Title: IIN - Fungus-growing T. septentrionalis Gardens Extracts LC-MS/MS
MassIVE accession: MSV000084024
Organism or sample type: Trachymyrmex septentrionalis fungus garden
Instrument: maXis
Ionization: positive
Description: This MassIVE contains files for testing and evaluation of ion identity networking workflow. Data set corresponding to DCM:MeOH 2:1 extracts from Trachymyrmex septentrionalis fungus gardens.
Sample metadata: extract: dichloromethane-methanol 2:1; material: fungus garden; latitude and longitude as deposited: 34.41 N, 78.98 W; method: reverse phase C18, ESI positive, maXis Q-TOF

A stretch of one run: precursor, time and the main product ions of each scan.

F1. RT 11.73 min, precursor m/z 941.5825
peakList = [
    (353.0728,17),
    (377.0401,13),
    (385.0632,10),
    (468.9676,11),
    (542.1147,10),
    (551.1995,10),
    (551.2398,13),
    (587.2599,100),
    (587.5461,17),
    (588.2133,10),
    (588.2595,24),
    (589.2757,21),
    (589.4221,10),
    (603.1639,10),
    (604.1622,17),
    (606.1373,15),
    (627.2044,17),
    (628.2109,10),
    (659.2478,11),
    (659.2823,10),
    (660.2663,17),
    (663.1513,12),
    (663.2708,14),
    (664.1584,16),
    (664.2665,12),
    (664.9601,13),
    (665.2888,17),
    (804.6723,10),
    (820.5280,14),
    (853.4453,11),
    (876.5107,12),
    (879.6532,12),
    (937.5344,10),
    (937.6191,18),
    (938.5286,9),
    (941.5838,10)
]

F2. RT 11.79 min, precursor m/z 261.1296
peakList = [
    (117.9603,10),
    (126.9825,5),
    (148.0526,13),
    (173.9409,10),
    (189.0927,17),
    (217.1444,11),
    (251.9093,13),
    (261.1284,100)
]

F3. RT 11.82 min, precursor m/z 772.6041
peakList = [
    (145.1015,6),
    (149.1280,3),
    (173.0262,7),
    (184.0682,4),
    (191.0454,5),
    (195.0029,14),
    (243.1417,4),
    (301.0390,4),
    (305.1630,4),
    (333.1977,6),
    (336.2206,3),
    (337.1672,5),
    (351.2353,4),
    (360.2593,4),
    (365.2192,3),
    (385.1492,5),
    (407.3490,4),
    (430.3156,5),
    (433.2596,4),
    (441.2673,3),
    (532.1953,4),
    (537.1517,5),
    (537.9606,4),
    (662.4990,5),
    (687.6206,5),
    (695.6592,3),
    (704.6208,100),
    (705.6169,52),
    (706.5742,4),
    (706.6609,4),
    (707.6147,8),
    (727.6107,5),
    (727.6727,4),
    (735.5753,5),
    (751.9987,6),
    (770.4997,5)
]

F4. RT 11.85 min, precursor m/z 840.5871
peakList = [
    (132.0936,13),
    (241.0453,10),
    (429.3714,11),
    (471.0412,4),
    (488.2580,4),
    (636.5004,5),
    (637.5133,5),
    (673.0229,8),
    (695.2933,6),
    (695.3662,5),
    (704.5385,7),
    (704.6134,100),
    (704.7012,8),
    (705.6199,58),
    (706.4450,4),
    (706.6106,25),
    (726.6038,6),
    (730.5073,8),
    (732.6183,6),
    (733.3242,11),
    (746.5112,17),
    (770.5854,6),
    (772.5981,4),
    (773.6621,8),
    (774.6307,7),
    (793.5789,7),
    (796.5468,8),
    (838.3538,6),
    (838.5299,12),
    (838.8125,8)
]

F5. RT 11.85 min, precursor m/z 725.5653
peakList = [
    (198.9729,11),
    (280.2209,7),
    (293.2459,8),
    (334.3198,12),
    (357.1443,14),
    (371.3726,5),
    (439.2243,5),
    (447.3464,19),
    (447.3993,9),
    (448.3634,10),
    (522.3221,4),
    (545.4917,5),
    (549.3237,7),
    (587.5437,14),
    (591.1426,9),
    (596.4669,8),
    (607.2816,6),
    (666.5228,12),
    (676.7352,6),
    (685.4358,18),
    (687.9905,5),
    (721.6344,16),
    (723.0071,7),
    (723.3445,7),
    (723.6314,5),
    (725.5706,100)
]

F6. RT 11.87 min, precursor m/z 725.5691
peakList = [
    (137.1306,7),
    (171.0346,11),
    (311.2468,8),
    (317.2153,9),
    (321.2372,8),
    (331.2257,10),
    (447.3463,29),
    (447.4018,10),
    (449.3700,13),
    (522.3949,7),
    (550.3165,9),
    (561.4791,7),
    (593.2988,6),
    (606.5453,6),
    (622.0195,7),
    (626.5256,6),
    (642.9840,7),
    (665.4798,9),
    (665.5544,13),
    (666.5486,10),
    (677.2706,6),
    (683.4041,7),
    (685.4236,7),
    (686.4320,12),
    (700.8096,17),
    (721.5823,6),
    (722.4869,5),
    (722.5843,6),
    (723.5507,9),
    (723.6213,7),
    (725.5653,100)
]

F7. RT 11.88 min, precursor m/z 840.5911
peakList = [
    (165.1031,8),
    (228.1022,10),
    (241.1200,9),
    (272.9656,5),
    (360.2395,10),
    (435.2768,9),
    (511.1475,7),
    (537.0088,5),
    (553.8062,8),
    (559.1615,8),
    (600.0881,4),
    (684.5130,4),
    (698.4684,7),
    (704.6161,100),
    (704.7430,3),
    (705.6227,45),
    (706.6096,15),
    (726.6674,6),
    (729.4608,6),
    (734.1236,3),
    (734.6224,6),
    (743.3095,5),
    (760.0001,4),
    (771.5769,4),
    (775.5881,9),
    (775.9534,5),
    (780.9844,6),
    (797.9492,6),
    (828.6068,11),
    (837.5074,11),
    (837.6484,6),
    (838.2026,6),
    (838.8455,5)
]

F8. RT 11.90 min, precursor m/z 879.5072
peakList = [
    (180.9890,9),
    (374.9889,26),
    (439.2929,17),
    (457.2079,9),
    (486.9606,10),
    (499.4042,10),
    (514.2186,8),
    (529.1881,14),
    (532.0299,12),
    (547.2048,9),
    (601.1235,15),
    (601.2111,100),
    (602.2224,54),
    (603.2243,19),
    (613.2239,11),
    (620.2650,9),
    (658.9605,7),
    (663.5770,8),
    (705.6129,9),
    (706.5118,7),
    (712.6026,7),
    (724.3576,13),
    (741.5696,9),
    (742.6028,10),
    (743.6041,9),
    (775.0405,10),
    (808.4130,7),
    (810.2952,6),
    (811.4591,8),
    (816.5539,9),
    (875.6451,17),
    (875.6859,16),
    (876.6805,6),
    (876.8806,9),
    (877.1471,6),
    (879.5019,33)
]

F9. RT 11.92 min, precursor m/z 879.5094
peakList = [
    (205.1911,6),
    (318.2554,13),
    (415.0958,8),
    (514.2392,4),
    (554.2054,9),
    (557.1715,4),
    (573.1931,5),
    (599.1510,4),
    (601.2059,100),
    (602.2047,22),
    (603.2070,7),
    (609.3557,4),
    (665.2267,6),
    (726.6088,10),
    (742.5754,10),
    (743.6230,4),
    (745.5568,7),
    (746.6346,5),
    (757.4466,8),
    (763.5709,6),
    (791.6561,7),
    (803.6088,5),
    (845.5410,8),
    (859.9902,5),
    (875.6683,6),
    (876.6187,5),
    (877.1379,9),
    (877.6267,10)
]

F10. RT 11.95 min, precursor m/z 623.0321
peakList = [
    (125.9880,10),
    (158.9593,8),
    (168.0032,12),
    (179.1812,12),
    (193.0075,10),
    (204.9761,8),
    (228.9050,11),
    (247.9303,8),
    (269.9223,10),
    (274.9261,8),
    (286.9264,9),
    (289.9436,13),
    (310.9364,8),
    (334.9443,9),
    (351.9628,10),
    (374.4170,9),
    (393.9692,14),
    (395.9665,8),
    (413.9829,21),
    (415.9662,12),
    (434.9734,10),
    (448.9923,10),
    (455.9889,27),
    (475.9931,21),
    (477.9822,12),
    (478.0057,9),
    (478.9941,10),
    (485.2521,8),
    (520.0164,8),
    (540.0070,100),
    (541.0005,13),
    (558.0342,10),
    (559.0212,12),
    (603.0338,10),
    (619.3655,8),
    (620.3652,19)
]

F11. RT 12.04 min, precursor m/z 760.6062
peakList = [
    (164.0164,9),
    (184.9607,7),
    (289.0894,4),
    (306.7281,8),
    (321.2394,5),
    (347.2104,7),
    (349.2335,5),
    (417.0451,5),
    (417.2505,5),
    (421.3086,5),
    (426.2404,5),
    (433.3174,6),
    (437.2133,5),
    (446.4218,7),
    (470.3574,7),
    (536.4159,4),
    (572.5302,4),
    (613.4010,10),
    (619.4502,4),
    (622.4951,11),
    (647.4631,7),
    (675.6354,9),
    (676.5991,4),
    (692.6163,100),
    (692.8871,10),
    (693.5548,7),
    (693.6285,45),
    (704.6012,5),
    (715.4139,5),
    (715.5646,8),
    (715.6283,6),
    (719.1017,5),
    (719.5862,6),
    (757.5526,5),
    (758.4869,5),
    (758.5151,7)
]

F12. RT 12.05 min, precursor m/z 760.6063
peakList = [
    (121.1009,6),
    (181.0851,5),
    (184.0745,6),
    (246.1589,7),
    (261.2582,5),
    (295.1830,6),
    (319.2204,6),
    (338.2359,6),
    (371.2353,6),
    (404.2059,8),
    (433.3156,4),
    (441.3520,6),
    (465.3516,6),
    (471.1756,5),
    (477.3367,4),
    (565.5175,6),
    (588.4905,5),
    (603.2773,4),
    (607.4273,4),
    (621.4720,4),
    (621.5013,4),
    (678.5428,6),
    (678.5915,4),
    (689.5583,5),
    (691.8819,4),
    (692.0655,6),
    (692.5010,7),
    (692.6159,100),
    (693.6153,43),
    (694.5674,4),
    (694.6252,27),
    (714.6005,7),
    (715.5399,4),
    (715.5772,4),
    (719.5840,4),
    (758.6017,5)
]

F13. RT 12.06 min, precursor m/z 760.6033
peakList = [
    (99.0814,5),
    (162.9988,7),
    (164.0051,7),
    (191.0682,5),
    (301.2097,7),
    (309.9422,6),
    (335.1744,5),
    (385.3089,6),
    (425.0675,4),
    (450.3124,4),
    (457.2340,8),
    (457.3537,5),
    (461.2533,5),
    (477.2002,5),
    (493.3608,4),
    (494.3688,4),
    (599.5160,4),
    (600.5075,4),
    (621.4974,10),
    (625.0044,4),
    (653.3425,4),
    (656.4572,4),
    (691.6191,5),
    (692.6147,100),
    (693.4259,4),
    (693.6140,66),
    (694.6378,13),
    (700.0176,7),
    (716.4445,7),
    (745.4368,4),
    (756.9706,7),
    (757.4498,4),
    (757.4998,7),
    (757.5566,5),
    (758.5599,5),
    (760.6083,7)
]

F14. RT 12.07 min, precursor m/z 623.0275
peakList = [
    (125.9892,21),
    (147.9905,14),
    (167.9377,22),
    (225.0952,17),
    (268.9281,20),
    (270.9310,18),
    (287.9409,17),
    (289.9446,25),
    (309.9466,17),
    (331.9666,32),
    (332.9488,20),
    (353.2331,20),
    (353.9590,34),
    (371.9705,20),
    (393.9652,20),
    (415.9726,25),
    (435.9792,16),
    (455.9897,16),
    (472.9731,20),
    (475.9326,19),
    (476.0044,17),
    (476.9883,16),
    (477.9509,17),
    (477.9956,51),
    (509.2744,17),
    (539.9481,31),
    (540.0028,100),
    (541.0261,32),
    (558.0222,67),
    (563.0941,17),
    (576.3063,15),
    (601.9987,17),
    (603.0543,20),
    (620.4095,17),
    (621.4153,35),
    (623.0342,92)
]

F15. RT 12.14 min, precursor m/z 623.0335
peakList = [
    (145.0180,4),
    (150.9828,4),
    (155.8637,4),
    (164.9246,4),
    (170.9626,4),
    (208.9721,5),
    (225.9331,6),
    (247.2437,4),
    (274.9320,4),
    (287.9472,6),
    (289.9500,8),
    (291.9404,6),
    (292.8777,4),
    (308.9255,4),
    (309.9494,5),
    (310.9958,5),
    (331.9492,10),
    (351.9560,8),
    (352.9394,6),
    (353.9544,7),
    (393.9748,7),
    (394.9770,6),
    (396.3360,4),
    (413.9783,13),
    (415.9721,7),
    (455.9788,8),
    (475.9939,16),
    (477.9931,34),
    (494.0163,6),
    (533.2893,4),
    (540.0067,70),
    (552.0027,4),
    (558.0195,28),
    (621.4270,4),
    (621.4860,4),
    (623.0310,100)
]

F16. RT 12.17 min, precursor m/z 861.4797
peakList = [
    (107.0854,11),
    (135.1158,17),
    (198.9804,15),
    (203.0542,13),
    (221.2439,11),
    (263.2398,15),
    (264.1346,12),
    (264.2436,14),
    (283.0193,100),
    (284.0149,29),
    (323.0412,14),
    (337.2351,11),
    (361.9241,11),
    (440.2061,13),
    (485.7830,11),
    (486.6772,12),
    (500.2048,13),
    (535.8520,16),
    (575.4976,11),
    (583.2488,27),
    (605.2294,11),
    (606.2348,22),
    (607.2440,14),
    (615.5276,12),
    (616.5015,14),
    (637.4644,12),
    (662.5952,14),
    (684.9933,12),
    (697.4470,12),
    (743.4691,10),
    (769.3905,14),
    (784.3699,16),
    (794.5645,14),
    (813.3986,10),
    (823.9890,12),
    (861.4772,86)
]

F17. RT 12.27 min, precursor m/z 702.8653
peakList = [
    (107.9607,4),
    (109.0948,8),
    (113.1292,7),
    (125.1347,6),
    (135.1165,5),
    (158.9626,8),
    (184.0709,8),
    (226.9505,100),
    (249.2309,5),
    (257.2186,5),
    (263.2173,8),
    (294.9442,5),
    (317.9108,4),
    (362.9237,12),
    (369.8870,5),
    (373.4605,4),
    (390.1182,4),
    (412.2233,5),
    (433.9638,5),
    (438.1194,5),
    (456.8410,4),
    (490.7950,4),
    (498.8897,7),
    (503.2799,5),
    (507.2640,5),
    (526.8718,4),
    (547.4110,5),
    (548.7203,5),
    (561.4847,18),
    (562.4911,14),
    (563.4979,4),
    (564.4938,4),
    (575.5089,8),
    (576.4911,4),
    (607.4551,3),
    (637.2814,4)
]

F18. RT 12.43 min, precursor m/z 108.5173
peakList = [
    (102.9618,100)
]

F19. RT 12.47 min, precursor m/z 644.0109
peakList = [
    (218.9051,7),
    (227.9682,8),
    (230.8895,6),
    (236.9342,10),
    (241.9159,8),
    (242.9110,7),
    (245.8569,10),
    (265.2513,6),
    (266.8950,7),
    (270.2868,8),
    (277.9081,7),
    (295.9199,7),
    (306.8416,7),
    (356.8117,9),
    (382.7935,7),
    (389.2596,10),
    (399.3659,6),
    (433.7809,8),
    (434.9226,7),
    (454.7706,8),
    (512.1484,7),
    (518.9785,7),
    (520.6265,7),
    (531.6283,8),
    (546.9249,8),
    (551.7642,6),
    (554.9516,6),
    (561.2355,6),
    (575.1255,6),
    (582.0107,9),
    (586.5975,6),
    (588.6397,6),
    (602.0480,8),
    (634.5744,7),
    (638.1982,9),
    (644.0135,100)
]

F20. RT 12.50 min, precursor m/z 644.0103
peakList = [
    (159.9592,10),
    (186.9021,7),
    (188.9199,5),
    (191.8753,6),
    (200.8502,7),
    (206.9315,5),
    (214.9209,13),
    (230.8854,5),
    (232.9305,6),
    (233.9333,8),
    (244.8652,7),
    (248.9027,6),
    (250.8659,5),
    (250.9401,6),
    (266.9181,4),
    (268.8676,5),
    (275.8262,4),
    (280.9760,7),
    (295.8658,4),
    (305.8960,5),
    (319.0236,5),
    (336.8925,8),
    (339.8410,6),
    (383.0244,5),
    (414.7887,5),
    (448.8112,7),
    (452.7219,5),
    (464.7972,4),
    (464.9629,7),
    (468.2055,4),
    (474.8200,8),
    (493.7212,4),
    (515.6768,4),
    (539.2748,6),
    (582.0201,6),
    (644.0117,100)
]

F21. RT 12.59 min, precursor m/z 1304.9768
peakList = [
    (177.9796,3),
    (202.8982,4),
    (208.8828,5),
    (230.8995,4),
    (246.8629,4),
    (248.9043,4),
    (260.8944,5),
    (295.9084,3),
    (328.9648,4),
    (477.7694,4),
    (506.7857,4),
    (538.7645,4),
    (622.0325,8),
    (642.6909,3),
    (655.8848,3),
    (660.6814,3),
    (683.9496,6),
    (684.9482,3),
    (685.9554,3),
    (697.9833,3),
    (701.9649,100),
    (702.1777,3),
    (702.9675,15),
    (703.6024,5),
    (703.8882,5),
    (703.9615,44),
    (704.9857,8),
    (711.9651,22),
    (712.9617,7),
    (713.9654,5),
    (937.9188,3),
    (1060.5726,4),
    (1088.9087,4),
    (1262.8235,3),
    (1283.4388,3),
    (1304.9672,28)
]

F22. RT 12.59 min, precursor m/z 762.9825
peakList = [
    (244.8651,5),
    (263.8774,5),
    (270.0650,5),
    (278.9055,5),
    (307.9622,8),
    (333.9612,8),
    (393.9829,5),
    (448.7560,8),
    (455.9876,11),
    (467.9011,7),
    (477.9465,5),
    (520.0012,7),
    (540.0141,7),
    (547.9365,7),
    (557.9385,5),
    (602.0203,52),
    (622.0393,7),
    (623.0309,7),
    (638.9689,5),
    (657.9562,8),
    (658.1147,5),
    (675.9709,12),
    (676.9485,5),
    (677.9694,100),
    (678.9719,17),
    (685.9919,11),
    (693.9725,14),
    (695.9734,49),
    (696.9760,10),
    (700.0301,5),
    (707.2773,5),
    (713.9588,6),
    (721.9576,34),
    (722.9577,11),
    (723.9454,11),
    (739.9650,29)
]

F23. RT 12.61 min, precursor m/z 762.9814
peakList = [
    (105.0011,9),
    (248.9057,8),
    (266.9240,9),
    (282.9564,6),
    (347.9680,6),
    (382.9062,6),
    (393.9804,6),
    (433.9918,10),
    (464.7560,7),
    (534.9032,6),
    (538.5862,6),
    (540.0170,15),
    (557.6384,6),
    (567.8207,8),
    (581.9440,6),
    (582.0124,11),
    (602.0209,42),
    (618.6213,10),
    (622.0162,11),
    (674.0056,7),
    (675.8584,7),
    (675.9545,6),
    (677.9690,100),
    (678.9662,19),
    (679.9668,6),
    (695.9701,21),
    (696.9191,6),
    (696.9818,14),
    (697.0663,7),
    (705.9749,10),
    (706.9809,6),
    (719.9528,11),
    (721.9553,53),
    (723.9348,9),
    (739.9686,17),
    (740.9782,7)
]

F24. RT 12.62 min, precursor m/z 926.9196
peakList = [
    (170.9432,12),
    (185.9035,14),
    (202.8581,13),
    (214.9222,16),
    (217.8810,30),
    (230.8775,16),
    (235.8941,20),
    (239.9138,12),
    (246.8612,100),
    (248.8989,16),
    (254.8884,12),
    (259.9056,24),
    (260.8907,35),
    (260.9380,18),
    (277.9155,13),
    (278.8975,13),
    (282.8859,57),
    (283.8847,11),
    (289.9281,13),
    (293.9227,13),
    (307.2455,11),
    (361.9934,18),
    (506.7744,11),
    (572.7101,12),
    (578.7918,12),
    (622.0116,19),
    (663.1216,16),
    (675.9628,13),
    (677.9748,20),
    (696.9680,11),
    (699.1970,13),
    (721.9508,11),
    (731.9252,11),
    (739.9704,15),
    (762.4016,16),
    (891.9377,11)
]

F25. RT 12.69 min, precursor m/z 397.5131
peakList = [
    (113.9655,15),
    (115.9596,100),
    (131.9757,15),
    (133.9677,31),
    (151.9797,13),
    (175.9852,17),
    (228.9716,14),
    (246.8635,14),
    (277.9621,12),
    (284.9633,11),
    (289.9445,11),
    (295.9786,28),
    (298.9780,11),
    (306.9805,19),
    (307.9731,20),
    (308.7699,11),
    (309.9849,12),
    (314.8581,15),
    (316.9842,37),
    (318.9797,21),
    (326.9828,13),
    (328.9825,23),
    (331.9555,17),
    (333.9484,12),
    (337.0041,16),
    (338.9807,17),
    (347.9847,13),
    (352.9617,12),
    (361.9564,11),
    (363.0787,11),
    (393.9606,14),
    (395.9651,14)
]

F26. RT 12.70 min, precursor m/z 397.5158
peakList = [
    (113.9623,18),
    (115.9583,100),
    (117.9561,7),
    (131.9698,21),
    (133.9675,35),
    (136.9492,9),
    (151.9797,19),
    (184.8756,9),
    (185.9500,8),
    (193.9849,8),
    (214.9121,7),
    (248.9762,7),
    (249.9096,7),
    (267.9448,8),
    (271.9342,8),
    (277.9644,8),
    (286.9702,29),
    (295.9762,10),
    (298.9707,23),
    (309.9467,10),
    (310.7766,11),
    (311.9451,12),
    (314.9827,8),
    (317.8753,7),
    (336.9910,11),
    (337.9980,16),
    (353.9570,8),
    (357.9996,12),
    (359.2357,8),
    (359.9879,9),
    (373.9654,9),
    (375.9573,9),
    (393.9733,15)
]

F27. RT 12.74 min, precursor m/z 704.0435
peakList = [
    (134.0101,10),
    (208.9752,7),
    (250.9071,10),
    (309.9827,9),
    (351.9502,4),
    (360.8484,11),
    (368.9925,13),
    (371.9736,9),
    (374.8092,8),
    (402.8163,3),
    (415.9909,8),
    (425.8084,13),
    (434.6821,16),
    (463.8105,4),
    (468.7961,5),
    (470.8922,5),
    (522.7278,6),
    (528.6594,14),
    (548.6107,6),
    (566.6342,7),
    (577.6275,5),
    (582.0251,11),
    (583.0254,8),
    (600.6083,8),
    (602.0210,16),
    (606.6317,8),
    (622.0576,19),
    (623.4924,6),
    (630.6763,6),
    (631.4754,4),
    (644.0114,100),
    (645.0012,4),
    (645.0321,5),
    (647.9801,7),
    (678.8199,10)
]

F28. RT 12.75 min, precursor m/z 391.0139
peakList = [
    (130.9964,48),
    (133.9940,37),
    (135.9730,47),
    (271.0994,33),
    (271.9385,40),
    (288.9641,57),
    (296.2194,35),
    (300.0069,100),
    (311.1694,32),
    (311.9637,54),
    (324.8105,56),
    (329.2115,51),
    (330.9867,36),
    (331.9163,36),
    (345.8259,39),
    (349.1630,36)
]

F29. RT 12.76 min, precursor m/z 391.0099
peakList = [
    (116.9599,89),
    (149.0272,72),
    (150.0179,98),
    (166.0044,81),
    (170.9292,70),
    (212.9143,59),
    (215.0359,56),
    (227.0512,70),
    (228.8264,57),
    (246.9210,71),
    (251.9427,79),
    (261.9269,64),
    (278.3342,85),
    (290.9801,98),
    (306.8862,56),
    (310.9836,97),
    (311.1614,70),
    (312.1819,100),
    (322.2354,77),
    (327.1653,77),
    (328.9888,65),
    (333.1857,63),
    (336.9794,74),
    (338.8122,62),
    (338.9888,56),
    (352.9375,63),
    (374.9500,58)
]

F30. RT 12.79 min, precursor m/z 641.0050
peakList = [
    (174.8808,13),
    (273.9152,20),
    (293.9988,23),
    (347.7296,11),
    (363.8405,22),
    (368.9004,17),
    (380.9325,14),
    (388.2034,10),
    (401.8796,10),
    (447.7268,11),
    (448.7614,16),
    (452.7072,12),
    (454.7134,10),
    (465.4317,13),
    (471.7522,12),
    (481.2214,27),
    (505.7138,20),
    (511.8141,15),
    (518.0159,22),
    (528.8184,16),
    (529.8477,20),
    (533.7014,9),
    (539.9951,8),
    (558.8866,20),
    (562.0081,22),
    (592.3307,20),
    (596.5842,13),
    (602.0222,100),
    (602.0789,37),
    (604.0250,12),
    (605.1764,7),
    (619.9703,7),
    (622.0361,15),
    (623.0258,19),
    (641.0052,39)
]

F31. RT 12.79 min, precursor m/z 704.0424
peakList = [
    (220.9342,12),
    (316.9827,6),
    (336.7994,12),
    (347.8191,5),
    (347.9955,19),
    (394.9752,14),
    (402.8764,6),
    (408.9083,9),
    (415.7641,7),
    (416.8120,10),
    (453.3298,8),
    (468.7318,5),
    (500.9780,8),
    (512.7714,7),
    (520.0081,13),
    (532.6501,18),
    (539.9970,8),
    (540.8308,7),
    (541.5999,6),
    (546.6670,14),
    (550.5861,6),
    (553.7407,4),
    (565.3729,12),
    (582.0281,7),
    (586.6646,15),
    (612.7868,13),
    (616.7434,10),
    (622.0184,24),
    (627.5736,8),
    (643.9178,9),
    (644.0064,100),
    (644.0893,5),
    (660.0029,7),
    (665.9306,6),
    (685.9627,12),
    (693.9486,8)
]

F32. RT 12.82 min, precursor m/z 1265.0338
peakList = [
    (374.8565,10),
    (458.9052,8),
    (488.1046,5),
    (515.7605,5),
    (529.2042,11),
    (580.5301,14),
    (601.6510,4),
    (622.0440,23),
    (624.0217,4),
    (628.7430,4),
    (630.7903,10),
    (644.0117,100),
    (644.1039,5),
    (644.8878,5),
    (645.0195,33),
    (705.8865,6),
    (705.9986,5),
    (711.9257,9),
    (712.8826,6),
    (713.7160,9),
    (713.8931,8),
    (731.9119,9),
    (763.7072,7),
    (847.2613,7),
    (942.8751,4),
    (942.9583,7),
    (993.7784,4),
    (1018.0433,5),
    (1053.4199,7),
    (1062.4666,7),
    (1122.3848,5),
    (1143.3495,4),
    (1151.5308,7),
    (1192.9452,9),
    (1217.4174,5),
    (1232.6243,6)
]

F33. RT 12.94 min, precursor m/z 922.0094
peakList = [
    (178.9771,15),
    (288.8877,16),
    (437.9643,9),
    (467.9077,7),
    (518.0190,13),
    (520.9703,11),
    (563.0630,9),
    (587.8208,9),
    (602.0445,12),
    (622.0306,8),
    (622.1003,8),
    (623.0304,5),
    (643.6157,8),
    (644.0186,8),
    (646.7925,7),
    (661.6889,13),
    (673.4193,11),
    (678.6385,6),
    (692.9415,11),
    (703.3972,13),
    (705.9693,8),
    (711.9037,7),
    (713.9474,10),
    (727.9330,13),
    (730.8630,7),
    (731.9520,13),
    (762.3179,9),
    (814.8915,9),
    (825.6104,13),
    (831.6592,13),
    (843.9607,9),
    (907.8448,11),
    (922.0029,100)
]

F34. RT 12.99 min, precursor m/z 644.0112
peakList = [
    (289.9846,9),
    (324.8141,9),
    (358.9370,7),
    (398.7796,8),
    (463.1244,7),
    (476.0052,8),
    (505.4245,8),
    (518.1555,8),
    (536.6981,6),
    (541.9995,12),
    (543.0085,4),
    (547.3559,11),
    (562.0190,10),
    (579.8243,5),
    (579.9287,6),
    (582.0134,7),
    (597.9490,8),
    (602.0247,24),
    (602.2004,4),
    (603.0159,6),
    (607.6794,6),
    (622.0403,6),
    (644.0100,100)
]

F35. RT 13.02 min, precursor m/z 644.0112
peakList = [
    (214.9896,6),
    (229.9571,8),
    (310.0135,7),
    (314.7916,8),
    (391.9669,6),
    (451.1124,11),
    (465.1579,6),
    (478.0005,6),
    (491.6944,11),
    (513.7383,6),
    (518.0223,6),
    (522.0119,4),
    (530.2519,4),
    (544.9708,9),
    (559.0882,7),
    (579.9139,10),
    (582.0197,8),
    (599.9570,7),
    (601.9206,10),
    (602.0242,19),
    (618.9860,10),
    (622.0675,9),
    (626.5515,8),
    (637.9861,6),
    (638.9438,9),
    (641.5369,10),
    (644.0134,100)
]

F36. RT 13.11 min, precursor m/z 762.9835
peakList = [
    (239.0947,9),
    (269.9983,9),
    (282.9606,9),
    (292.9208,10),
    (439.9752,9),
    (456.0019,9),
    (457.9843,12),
    (463.9120,9),
    (476.9857,14),
    (500.7502,9),
    (502.0129,18),
    (538.0168,12),
    (540.0108,29),
    (564.0153,9),
    (602.0330,61),
    (602.1091,14),
    (622.0241,16),
    (637.9332,12),
    (640.5726,12),
    (655.9688,9),
    (656.9597,15),
    (657.9495,10),
    (676.9666,17),
    (677.9670,100),
    (678.9648,12),
    (686.6129,9),
    (695.9774,92),
    (696.9906,14),
    (706.9938,10),
    (712.9658,11),
    (721.9613,68),
    (722.9651,21),
    (729.9389,9),
    (739.9712,35),
    (740.9531,22),
    (755.9465,8)
]

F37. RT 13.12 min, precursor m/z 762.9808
peakList = [
    (226.8329,8),
    (296.7013,11),
    (321.3357,8),
    (385.8792,9),
    (455.9766,14),
    (464.9289,12),
    (479.6853,8),
    (489.9299,8),
    (497.9968,10),
    (498.9814,8),
    (502.0182,14),
    (503.0195,8),
    (520.0156,26),
    (540.0172,10),
    (564.0182,9),
    (575.9485,9),
    (602.0195,39),
    (617.9551,9),
    (622.0245,15),
    (628.6732,9),
    (651.9878,9),
    (677.9078,14),
    (677.9610,100),
    (678.9556,10),
    (679.9498,12),
    (680.0287,9),
    (695.9619,29),
    (696.0475,8),
    (696.9733,9),
    (706.0078,8),
    (715.9917,10),
    (721.9617,94),
    (722.9426,16),
    (737.8417,8),
    (739.9800,21),
    (740.9395,12)
]

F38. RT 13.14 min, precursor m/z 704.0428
peakList = [
    (436.7802,11),
    (582.0239,15),
    (597.9681,15),
    (602.0060,21),
    (602.0407,13),
    (622.0247,7),
    (622.0633,10),
    (630.7120,11),
    (643.8612,9),
    (644.0101,100),
    (644.9934,22),
    (659.9763,12),
    (665.9537,10),
    (685.9809,11)
]

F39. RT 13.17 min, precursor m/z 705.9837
peakList = [
    (289.9241,10),
    (453.7920,11),
    (476.9879,15),
    (488.7706,7),
    (516.6961,9),
    (529.9456,8),
    (570.7443,8),
    (571.6655,5),
    (575.9639,6),
    (582.0274,13),
    (602.0198,43),
    (622.0144,8),
    (644.0101,100),
    (644.9966,6),
    (659.9949,8),
    (669.3567,8),
    (685.9606,10),
    (705.9912,37)
]

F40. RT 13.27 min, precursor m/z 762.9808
peakList = [
    (131.9512,9),
    (316.9101,10),
    (352.9417,9),
    (393.9859,9),
    (413.9677,10),
    (414.9522,8),
    (415.9670,8),
    (435.9675,10),
    (440.0118,7),
    (479.9963,9),
    (487.1714,8),
    (503.0407,10),
    (526.9127,9),
    (540.0059,18),
    (582.0182,10),
    (602.0273,40),
    (611.9330,10),
    (622.0349,18),
    (628.9157,8),
    (637.9418,10),
    (644.0397,10),
    (673.9656,15),
    (675.9767,10),
    (677.9652,100),
    (678.9393,17),
    (679.0068,28),
    (679.9850,7),
    (694.7985,10),
    (695.9822,59),
    (696.9948,8),
    (706.9805,9),
    (721.8785,7),
    (721.9576,59),
    (722.9617,11),
    (739.9595,17),
    (740.9610,9)
]
